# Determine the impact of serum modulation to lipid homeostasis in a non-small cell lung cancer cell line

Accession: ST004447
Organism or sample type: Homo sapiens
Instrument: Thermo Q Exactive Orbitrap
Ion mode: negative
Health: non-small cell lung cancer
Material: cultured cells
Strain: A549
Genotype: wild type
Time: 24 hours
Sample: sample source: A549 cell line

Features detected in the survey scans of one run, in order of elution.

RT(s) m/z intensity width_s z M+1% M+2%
1924 1130.266 7.8e4 551 - - -
1926 647.130 4.5e4 18 - - -
1927 988.221 7.4e4 472 - - -
1927 943.167 4.8e4 24 - - -
1927 1069.210 4.6e4 7 - - -
1929 785.108 6.5e4 843 - - -
1929 1005.195 5.5e4 101 - - -
1929 873.194 4.9e4 10 - - -
1929 427.093 5.0e4 16 - - -
1929 753.128 4.4e4 14 - - -
1930 1153.241 1.0e5 542 - - -
1930 623.129 9.9e4 767 - - -
1930 1185.295 5.2e4 58 - - -
1930 538.152 4.9e4 38 - - -
1931 972.190 5.4e4 27 - - -
1931 1013.712 5.0e4 4 - - -
1931 469.104 4.9e4 16 - - -
1932 673.127 1.9e5 965 - - -
1932 720.128 1.6e5 564 - - -
1932 473.100 5.1e4 28 - - -
1932 969.214 4.9e4 14 - - -
1932 825.194 4.7e4 24 - - -
1932 1052.234 7.6e4 470 - - -
1933 1037.223 5.4e4 23 - - -
1933 853.227 4.6e4 34 - - -
1933 1181.236 2.0e5 576 - - -
1933 1063.274 6.2e4 48 - - -
1933 1050.226 5.6e4 105 - - -
1933 1114.240 4.8e4 24 - - -
1933 1110.221 4.7e4 6 - - -
1933 866.231 4.4e4 8 - - -
1934 1016.216 2.0e5 572 - - -
1934 441.110 1.8e5 1023 - - -
1934 525.471 5.0e4 62 - - -
1935 613.127 1.0e5 796 - - -
1935 747.161 6.4e4 123 - - -
1935 1007.211 6.0e4 257 - - -
1935 489.131 4.5e4 14 - - -
1935 571.115 2.3e5 948 - - -
1935 1013.177 2.1e5 519 1 37 -
1935 798.158 1.1e5 462 - - -
1935 558.103 5.0e4 16 - - -
1935 783.143 4.8e4 7 - - -
1935 597.132 4.6e4 49 - - -
1936 526.107 4.8e4 39 - - -
1936 723.163 4.7e4 9 - - -
1936 313.165 4.6e4 14 - - -
1936 719.129 4.4e4 14 - - -
1937 555.499 4.9e4 37 - - -
1938 636.132 8.6e4 903 - - -
1939 802.216 4.6e4 10 - - -
1939 469.104 4.6e4 21 - - -
1941 577.117 4.4e4 5 - - -
1942 783.143 5.2e4 17 - - -
1942 507.122 4.5e4 3 - - -
1943 1071.194 4.7e4 29 - - -
1943 645.153 4.6e4 7 - - -
1945 972.190 5.1e4 29 - - -
1945 981.204 4.4e4 4 - - -
1945 697.149 6.4e4 23 - - -
1945 1071.225 5.0e4 43 - - -
1945 908.175 4.4e4 7 - - -
1946 709.104 5.2e4 12 - - -
1946 485.100 5.0e4 31 - - -
1946 374.907 4.5e4 18 - - -
1947 982.193 4.7e4 3 - - -
1949 567.078 8.9e4 394 - - -
1950 1105.213 5.4e4 73 - - -
1951 473.099 4.7e4 21 - - -
1951 461.100 5.5e4 42 - - -
1951 647.130 4.8e4 11 - - -
1951 577.116 4.8e4 23 - - -
1952 873.193 4.5e4 21 - - -
1952 1041.200 5.7e4 15 - - -
1952 1037.223 5.0e4 9 - - -
1952 555.499 4.9e4 19 - - -
1952 1110.225 4.6e4 10 - - -
1952 802.156 4.5e4 10 - - -
1953 491.106 8.2e4 758 - - -
1953 528.087 4.4e4 11 - - -
1954 634.152 4.9e4 5 - - -
1954 572.119 4.9e4 15 - - -
1955 744.208 5.3e4 45 - - -
1955 872.237 4.5e4 4 - - -
1955 987.224 4.7e4 9 - - -
1956 1169.226 5.3e4 87 - - -
1957 656.114 1.3e5 468 - - -
1957 313.165 4.5e4 11 - - -
1957 565.145 4.7e4 12 - - -
1957 1013.242 4.7e4 14 - - -
1957 787.177 4.7e4 5 - - -
1957 783.143 4.5e4 15 - - -
1958 1168.256 5.9e4 228 - - -
1958 869.181 5.7e4 56 - - -
1958 485.100 5.1e4 8 - - -
1958 1142.206 5.0e4 11 - - -
1958 439.416 4.8e4 12 - - -
1958 789.212 4.6e4 30 - - -
1958 952.202 2.3e5 537 - - -
1958 509.495 4.5e4 6 - - -
1959 951.162 1.2e5 572 - - -
1959 545.099 8.6e4 674 - - -
1959 489.131 4.7e4 21 - - -
1959 655.119 4.7e4 4 - - -
1960 977.186 4.8e4 7 - - -
1961 1185.294 5.5e4 20 - - -
1961 1036.205 4.8e4 7 - - -
1961 1167.250 2.7e5 574 - - -
1964 1100.217 4.5e4 17 - - -
1964 526.107 4.6e4 12 - - -
1965 473.099 4.6e4 7 - - -
1967 1017.217 7.5e4 386 - - -
1967 1078.193 6.7e4 48 - - -
1968 1046.207 4.6e4 11 - - -
1968 773.118 4.5e4 12 - - -
1968 1025.214 1.2e5 582 - - -
1969 591.123 5.1e4 15 - - -
1971 1104.212 1.2e5 549 - - -
1972 847.156 5.8e4 121 - - -
1972 987.224 5.0e4 20 - - -
1972 655.162 5.0e4 37 - - -
1973 1185.295 4.6e4 10 - - -
1973 873.193 4.9e4 5 - - -
1974 606.116 6.6e4 337 - - -
1974 373.066 4.8e4 21 - - -
1974 670.130 9.1e4 317 - - -
1974 1041.200 4.6e4 13 - - -
1976 908.175 4.5e4 12 - - -
1976 950.167 8.7e4 235 - - -
1977 1141.741 1.0e5 106 - - -
1977 1119.221 8.8e4 183 - - -
1977 469.104 4.5e4 29 - - -
1977 923.210 5.8e4 59 - - -
1977 1063.274 5.1e4 42 - - -
1977 1111.256 4.8e4 12 - - -
1977 975.183 4.8e4 19 - - -
1977 647.130 4.7e4 19 - - -
1977 851.191 4.7e4 6 - - -
1977 1046.206 4.7e4 8 - - -
1978 1100.217 5.0e4 5 - - -
1978 384.936 4.6e4 20 - - -
1980 969.214 4.8e4 54 - - -
1980 853.226 4.5e4 17 - - -
1980 949.164 2.6e5 568 - - -
1980 972.190 4.5e4 15 - - -
1980 1071.225 4.5e4 14 - - -
1981 1143.202 9.5e4 573 - - -
1981 744.208 4.8e4 42 - - -
1981 1116.248 7.7e4 459 - - -
1981 410.162 4.6e4 18 - - -
1981 538.152 4.5e4 36 - - -
1982 1142.207 5.6e4 20 - - -
1982 439.416 4.7e4 39 - - -
1982 783.142 4.6e4 20 - - -
1983 565.145 4.4e4 31 - - -
1984 647.130 5.3e4 17 - - -
1986 1185.295 4.7e4 26 - - -
1986 1013.242 4.9e4 12 - - -
1987 953.204 7.7e4 224 - - -
1987 808.222 4.6e4 49 - - -
1989 1065.253 9.4e4 102 - - -
1989 393.172 9.0e4 730 - - -
1989 802.156 4.9e4 6 - - -
1989 873.194 5.2e4 20 - - -
1990 824.139 4.9e4 5 - - -
1991 526.107 5.1e4 17 - - -
1991 981.205 4.4e4 5 - - -
1992 591.123 5.0e4 14 - - -
1993 1041.200 5.0e4 7 - - -
1995 746.184 4.8e4 5 - - -
1995 1104.242 5.8e4 129 - - -
1996 695.106 1.5e5 572 - - -
1996 975.183 4.5e4 30 - - -
1996 597.132 4.7e4 11 - - -
1996 951.243 4.7e4 4 - - -
1996 577.116 4.6e4 17 - - -
1996 808.222 4.6e4 13 - - -
1997 1065.253 7.6e4 45 - - -
1997 889.189 7.4e4 282 - - -
1997 1005.194 5.0e4 15 - - -
1997 461.100 4.9e4 48 - - -
1997 661.185 4.9e4 9 - - -
1997 602.129 4.7e4 21 - - -
1999 1015.175 1.1e5 511 - - -
1999 805.203 4.9e4 3 - - -
2000 869.182 4.9e4 51 - - -
2001 565.145 4.7e4 5 - - -
2002 645.133 5.3e4 35 - - -
2002 789.212 5.1e4 29 - - -
2003 927.179 1.0e5 325 - - -
2004 1117.224 2.1e5 573 - - -
2004 1046.206 5.8e4 8 - - -
2004 489.131 5.2e4 38 - - -
2004 485.100 4.9e4 13 - - -
2004 619.118 4.6e4 4 - - -
2005 1121.223 7.1e4 32 - - -
2005 972.189 5.8e4 95 - - -
2005 1164.231 4.6e4 14 - - -
2005 1114.240 4.5e4 31 - - -
2005 526.107 5.7e4 87 - - -
2005 697.149 5.6e4 79 - - -
2005 591.123 5.5e4 86 - - -
2006 1014.179 6.3e4 80 - - -
2007 1063.274 4.7e4 12 - - -
2008 1110.225 5.5e4 3 - - -
2008 1185.295 5.0e4 11 - - -
2008 734.144 1.0e5 456 - - -
2008 873.193 5.3e4 4 - - -
2008 1047.241 5.0e4 43 - - -
2008 1109.378 4.4e4 24 - - -
2009 1041.199 4.5e4 21 - - -
2009 1089.228 1.0e5 610 - - -
2009 607.110 9.9e4 215 - - -
2009 783.143 5.5e4 26 - - -
2009 555.499 5.3e4 4 - - -
2009 1173.391 4.4e4 33 - - -
2010 961.201 1.2e5 474 - - -
2010 705.145 1.1e5 468 - - -
2010 694.130 1.1e5 303 - - -
2010 1055.206 8.7e4 277 - - -
2010 808.222 4.8e4 6 - - -
2010 789.212 4.4e4 4 - - -
2010 565.145 4.4e4 7 - - -
2011 568.119 9.9e4 316 - - -
2011 938.224 9.2e4 228 - - -
2011 577.117 5.0e4 89 - - -
2011 1037.223 4.8e4 9 - - -
2011 773.118 4.4e4 7 - - -
2011 769.159 1.3e5 477 - - -
2011 1066.252 7.8e4 414 - - -
2011 912.200 4.6e4 30 - - -
2012 694.113 1.1e5 465 - - -
2012 1174.245 5.3e4 13 - - -
2012 879.152 4.4e4 14 - - -
2014 789.212 4.9e4 7 - - -
2015 1080.230 1.8e5 573 - - -
2015 558.103 5.1e4 11 - - -
2015 1105.213 4.8e4 48 - - -
2015 1007.180 4.5e4 20 - - -
2016 696.147 2.1e5 468 - - -
2016 990.200 1.1e5 476 - - -
2016 477.086 5.9e4 259 - - -
2017 481.463 4.6e4 17 - - -
2017 605.113 2.6e5 466 - - -
2017 296.890 6.6e4 199 - - -
2018 1002.238 8.2e4 431 - - -
2018 758.145 1.2e5 235 - - -
2019 1110.222 5.1e4 15 - - -
2019 461.100 4.4e4 21 - - -
2020 760.161 2.3e5 466 1 27 -
2020 783.140 5.5e4 77 - - -
2021 735.138 1.2e5 354 - - -
2021 911.169 6.2e4 236 - - -
2021 489.131 4.4e4 23 - - -
2021 1013.200 2.6e5 307 - - -
2021 541.099 1.6e5 466 - - -
2021 844.161 4.4e4 13 - - -
2022 1142.207 4.7e4 5 - - -
2022 364.878 4.4e4 57 - - -
2022 641.130 8.7e4 471 - - -
2023 823.133 1.3e5 464 - - -
2023 1014.203 1.3e5 360 - - -
2023 822.139 1.1e5 394 - - -
2024 1103.237 2.6e5 582 1 22 -
2024 1078.218 1.3e5 375 - - -
2025 564.105 1.0e5 316 - - -
2025 810.196 7.1e4 215 - - -
2028 1183.235 7.7e4 432 - - -
2030 1100.218 5.3e4 25 - - -
2031 628.119 2.2e5 429 - - -
2031 796.179 6.3e4 279 - - -
2031 879.153 4.7e4 8 - - -
2031 215.033 2.2e5 54 - - -
2032 888.188 2.3e5 582 - - -
2032 759.120 1.4e5 485 - - -
2032 874.211 7.9e4 468 - - -
2033 1073.198 7.1e4 472 - - -
2033 566.085 5.3e4 244 - - -
2034 863.166 1.0e5 323 - - -
2034 1036.203 6.2e4 120 - - -
2035 799.152 1.2e5 322 - - -
2035 926.185 1.1e5 425 - - -
2035 991.192 9.7e4 215 - - -
2035 217.030 6.4e4 71 - - -
2035 251.071 4.6e4 46 - - -
2036 719.152 1.8e5 466 - - -
2036 897.187 1.2e5 541 - - -
2036 697.150 4.8e4 27 - - -
2037 631.092 1.4e5 469 - - -
2037 242.052 4.5e4 22 - - -
2038 833.172 1.3e5 469 - - -
2038 732.164 5.6e4 76 - - -
2040 565.099 1.5e5 337 - - -
2040 322.069 1.3e5 91 - - -
2040 543.097 5.7e4 202 - - -
2041 886.173 1.3e5 382 - - -
2042 590.121 2.7e5 462 - - -
2042 632.133 1.6e5 469 - - -
2042 499.088 1.2e5 432 - - -
2042 1137.211 6.1e4 298 - - -
2042 297.047 1.3e5 210 - - -
2043 847.181 2.4e5 466 1 15 -
2043 881.156 7.9e4 108 - - -
2043 1078.193 5.8e4 59 - - -
2043 975.183 4.7e4 11 - - -
2043 1142.207 4.5e4 5 - - -
2043 976.214 5.5e4 168 - - -
2043 1100.217 4.5e4 14 - - -
2046 753.128 6.0e4 139 - - -
2046 630.099 9.5e4 156 - - -
2047 225.062 9.3e4 70 - - -
2047 363.038 5.6e4 63 - - -
2047 1041.200 4.8e4 12 - - -
2047 760.124 4.4e4 15 - - -
2048 1142.232 1.2e5 161 - - -
2048 844.161 4.7e4 64 - - -
2048 824.138 4.5e4 26 - - -
2048 886.152 9.3e4 465 - - -
2049 1053.210 2.3e5 571 1 44 -
2049 887.147 1.3e5 481 - - -
2049 783.167 2.2e5 466 - - -
2049 671.124 1.2e5 384 - - -
2049 1169.227 4.5e4 10 - - -
2050 1118.227 1.0e5 455 - - -
2050 860.193 7.0e4 352 - - -
2050 432.866 5.3e4 84 - - -
2051 746.181 5.6e4 61 - - -
2051 497.173 6.6e4 52 - - -
2051 975.182 4.5e4 18 - - -
2052 1141.231 2.0e5 394 - - -
2052 817.141 7.5e4 164 - - -
2052 761.180 4.6e4 19 - - -
2054 567.002 7.4e4 54 - - -
2054 377.086 5.5e4 65 - - -
2055 822.158 1.2e5 353 - - -
2058 655.137 1.1e5 320 - - -
2058 908.175 4.9e4 86 - - -
2060 431.025 7.9e4 65 - - -
2063 945.170 7.6e4 185 - - -
2064 502.850 4.7e4 54 - - -
2065 501.068 1.2e5 467 - - -
2066 509.042 1.8e5 48 - - -
2066 719.125 4.8e4 53 - - -
2067 634.991 6.3e4 54 - - -
2067 758.126 1.1e5 482 - - -
2067 499.013 9.7e4 63 - - -
2067 379.156 6.9e4 803 - - -
2068 209.060 1.0e5 60 - - -
2068 1045.720 4.8e4 35 - - -
2069 239.087 2.5e5 66 - - -
2069 444.892 5.7e4 51 - - -
2069 388.118 5.3e4 45 - - -
2070 373.067 2.4e5 55 - - -
2070 374.907 1.6e5 57 - - -
2070 306.082 8.5e4 53 - - -
2072 568.842 8.2e4 52 - - -
2072 702.979 5.6e4 48 - - -
2072 341.109 2.6e5 58 - - -
2075 441.054 2.3e5 51 - - -
2075 713.008 8.7e4 39 - - -
2075 770.968 5.7e4 46 - - -
2076 321.074 1.5e5 50 - - -
2076 696.110 4.4e4 5 - - -
2076 455.102 8.9e4 46 - - -
2076 389.062 5.5e4 45 - - -
2078 457.049 4.8e4 44 - - -
2078 469.913 4.6e4 32 - - -
2079 636.831 6.7e4 52 - - -
2080 306.919 2.1e5 59 - - -
2080 1009.183 7.7e4 98 - - -
2081 577.030 1.4e5 45 - - -
2081 238.932 1.2e5 66 - - -
2081 645.019 1.0e5 43 - - -
2081 537.901 5.0e4 31 - - -
2082 512.879 6.4e4 43 - - -
2082 848.986 5.0e4 31 - - -
2083 704.819 7.1e4 44 - - -
2084 782.837 9.8e4 26 - - -
2084 580.867 6.4e4 36 - - -
2084 605.890 4.9e4 23 - - -
2084 578.871 2.0e5 41 - - -
2086 442.895 1.7e5 47 - - -
2086 714.848 1.5e5 30 - - -
2086 500.853 7.0e4 48 - - -
2086 523.090 4.5e4 31 - - -
2087 521.914 4.4e4 10 - - -
2087 510.882 2.0e5 42 - - -
2087 308.916 5.9e4 70 - - -
2087 264.935 5.2e4 25 - - -
2088 536.885 1.3e5 23 - - -
2088 879.153 6.7e4 56 1 55 -
2088 1135.207 6.4e4 63 - - -
2088 772.808 6.2e4 37 - - -
2089 1007.180 7.2e4 39 - - -
2089 808.840 6.7e4 16 - - -
2089 376.904 5.0e4 48 - - -
2089 751.125 4.6e4 21 - - -
2089 792.866 1.2e5 21 - - -
2089 740.852 9.4e4 21 - - -
2089 780.997 7.2e4 44 - - -
